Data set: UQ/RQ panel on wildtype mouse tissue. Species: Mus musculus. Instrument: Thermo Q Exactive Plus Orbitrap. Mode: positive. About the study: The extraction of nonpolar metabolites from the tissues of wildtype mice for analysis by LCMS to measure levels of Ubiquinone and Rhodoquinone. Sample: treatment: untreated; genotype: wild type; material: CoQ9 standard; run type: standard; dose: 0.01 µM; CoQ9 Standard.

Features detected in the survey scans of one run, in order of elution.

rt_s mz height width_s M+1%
256 639.5 1.2e4 4 -
256 972.7 1.1e4 22 -
256 623.4 1.1e4 4 -
256 910.2 9.1e3 8 -
256 641.4 4.0e4 45 -
256 826.7 2.3e4 14 -
256 852.1 2.1e4 10 -
256 899.7 1.6e4 14 -
256 846.6 1.5e4 34 -
256 821.6 1.4e4 15 -
256 651.5 1.1e4 6 -
256 795.1 1.1e4 12 -
256 888.7 1.0e4 15 -
256 633.6 9.6e3 10 -
257 881.3 3.7e4 9 42
257 840.7 2.8e4 16 -
257 829.6 2.0e4 28 -
257 880.3 1.9e4 9 -
257 710.6 1.6e4 16 -
257 724.6 1.6e4 18 -
257 854.6 1.5e4 23 -
257 795.6 1.4e4 11 -
257 619.5 1.2e4 4 -
258 656.5 4.1e4 3 -
258 642.5 3.4e4 4 -
258 796.6 2.5e4 7 -
258 983.6 2.1e4 7 58
258 624.6 1.8e4 6 53
258 779.6 1.7e4 16 -
258 842.6 1.5e4 11 -
258 847.6 1.3e4 27 -
258 667.5 9.2e3 16 -
258 615.5 2.7e4 20 23
258 640.5 2.6e4 5 65
258 652.6 2.6e4 8 45
258 757.6 2.4e4 12 -
258 803.6 2.0e4 13 -
258 613.5 1.7e4 4 -
258 754.6 1.6e4 4 -
258 812.6 1.5e4 3 -
258 805.6 1.4e4 10 -
259 657.5 3.8e4 14 -
259 601.5 2.9e4 15 16
259 694.6 2.4e4 10 -
259 827.6 2.4e4 13 63
259 797.6 2.1e4 11 -
259 755.6 2.0e4 14 -
259 713.6 1.8e4 10 37
259 738.6 1.8e4 9 58
259 668.6 1.3e4 12 -
259 611.6 1.1e4 6 -
259 980.8 1.1e4 22 -
259 646.7 9.8e3 14 -
259 986.7 8.7e3 17 -
259 654.6 1.8e4 4 -
259 670.5 1.4e4 9 -
259 651.5 1.0e4 4 -
260 656.5 2.9e4 4 -
260 618.5 2.5e4 4 -
260 771.6 2.5e4 23 -
260 798.6 1.8e4 10 -
260 747.5 1.6e4 12 -
261 712.5 5.4e4 2 60
261 740.5 4.7e4 2 51
261 638.6 2.9e4 13 -
261 717.5 2.1e4 9 -
261 973.7 1.1e4 21 -
261 926.2 1.0e4 4 -
261 766.7 1.3e4 4 -
261 989.7 1.0e4 12 -
261 609.6 1.0e4 3 -
262 604.5 4.3e4 13 -
262 797.2 3.8e4 2 -
262 630.6 3.6e4 21 -
262 786.6 3.3e4 26 -
262 632.6 2.7e4 13 -
262 799.2 2.4e4 2 -
262 871.7 2.0e4 8 -
262 801.6 2.0e4 30 -
262 794.7 1.8e4 4 -
262 650.5 1.6e4 9 -
262 849.6 1.1e4 16 -
262 618.6 1.0e4 6 -
262 866.2 9.5e3 6 -
262 988.7 9.3e3 8 -
262 981.7 9.0e3 9 -
263 787.6 2.8e4 33 -
263 904.7 1.9e4 9 -
263 738.6 1.7e4 5 -
263 754.6 1.0e4 4 -
263 825.6 3.6e4 5 -
263 824.6 3.6e4 10 -
263 750.5 2.1e4 4 -
263 766.7 2.0e4 12 51
263 636.6 1.9e4 17 -
263 926.7 1.8e4 26 -
263 695.6 1.3e4 20 -
263 853.7 1.2e4 18 -
263 639.6 1.2e4 14 -
263 612.2 1.1e4 3 -
264 865.2 4.3e4 7 -
264 613.6 2.9e4 7 -
264 610.6 2.5e4 4 49
264 757.6 2.3e4 6 -
264 899.7 1.7e4 8 -
264 812.6 1.7e4 14 -
264 817.6 1.4e4 18 -
264 879.7 1.4e4 6 -
264 872.7 1.2e4 23 -
264 874.8 1.2e4 4 -
264 864.7 5.2e4 7 -
264 842.7 1.7e4 17 -
264 837.1 1.6e4 6 -
264 970.7 1.5e4 31 -
264 714.6 1.5e4 6 -
264 617.5 1.4e4 7 -
264 602.5 1.1e4 4 -
264 651.5 1.0e4 4 -
264 984.8 9.3e3 15 -
265 894.2 2.9e4 6 -
265 733.5 2.6e4 6 -
265 755.6 2.5e4 4 -
265 810.7 2.1e4 10 -
265 853.7 1.8e4 5 71
265 623.4 1.2e4 6 -
265 957.7 1.2e4 29 -
265 754.6 1.1e4 2 -
266 658.5 3.2e4 17 -
266 700.6 1.8e4 5 -
266 668.6 1.5e4 4 -
266 606.5 1.5e4 14 59
266 782.6 1.1e4 12 -
266 765.6 9.9e3 12 -
266 952.2 8.8e3 4 -
266 703.4 3.4e4 13 -
266 710.5 3.1e4 3 58
266 632.6 3.1e4 5 48
266 625.4 3.0e4 23 -
266 839.7 2.0e4 25 -
266 901.7 2.0e4 32 -
266 652.6 1.7e4 6 -
266 923.2 1.4e4 6 -
266 976.7 1.2e4 26 -
266 699.4 1.2e4 17 -
266 845.7 1.1e4 5 -
266 665.6 9.9e3 10 -
266 628.6 9.0e3 8 -
266 966.8 8.6e3 7 -
267 647.4 5.1e4 3 -
267 795.7 9.7e3 9 -
267 618.5 9.1e3 2 -
267 610.6 2.6e4 4 -
267 694.6 2.4e4 11 -
267 855.7 2.0e4 50 79
267 780.7 1.8e4 9 -
267 764.7 1.8e4 10 -
267 853.7 1.3e4 5 69
267 640.6 1.2e4 8 -
267 681.6 1.1e4 9 -
267 723.6 1.0e4 21 -
267 754.6 9.7e3 3 -
267 677.0 9.4e3 8 -
268 730.6 2.5e4 26 -
268 678.6 2.3e4 13 -
268 609.6 2.1e4 7 -
268 736.7 2.0e4 14 -
268 741.6 1.6e4 11 -
268 633.0 1.1e4 5 -
268 667.5 1.0e4 14 -
268 978.8 9.8e3 3 -
268 627.5 8.9e3 12 -
269 634.6 2.0e4 8 -
269 744.6 2.5e4 9 -
269 762.7 1.1e4 2 -
270 601.5 2.5e4 20 48
270 873.2 2.3e4 3 -
270 743.6 2.1e4 10 -
270 780.7 1.8e4 5 -
270 716.2 1.8e4 2 -
270 900.7 1.7e4 5 -
270 629.5 1.7e4 4 -
270 639.4 1.5e4 4 -
270 679.6 1.4e4 9 -
270 645.5 1.3e4 9 -
270 631.6 1.2e4 9 -
271 871.2 3.6e4 2 62
271 794.7 3.0e4 11 -
271 888.6 2.8e4 4 -
271 632.7 1.6e4 4 -
271 834.7 1.2e4 9 -
271 693.6 1.1e4 9 -
271 796.7 1.1e4 6 -
271 750.7 3.7e4 9 -
271 695.4 3.5e4 4 -
271 686.6 3.1e4 17 63
271 740.5 3.0e4 3 -
271 757.6 2.8e4 4 -
271 717.4 2.6e4 2 39
271 659.5 2.5e4 4 -
271 700.6 2.2e4 5 -
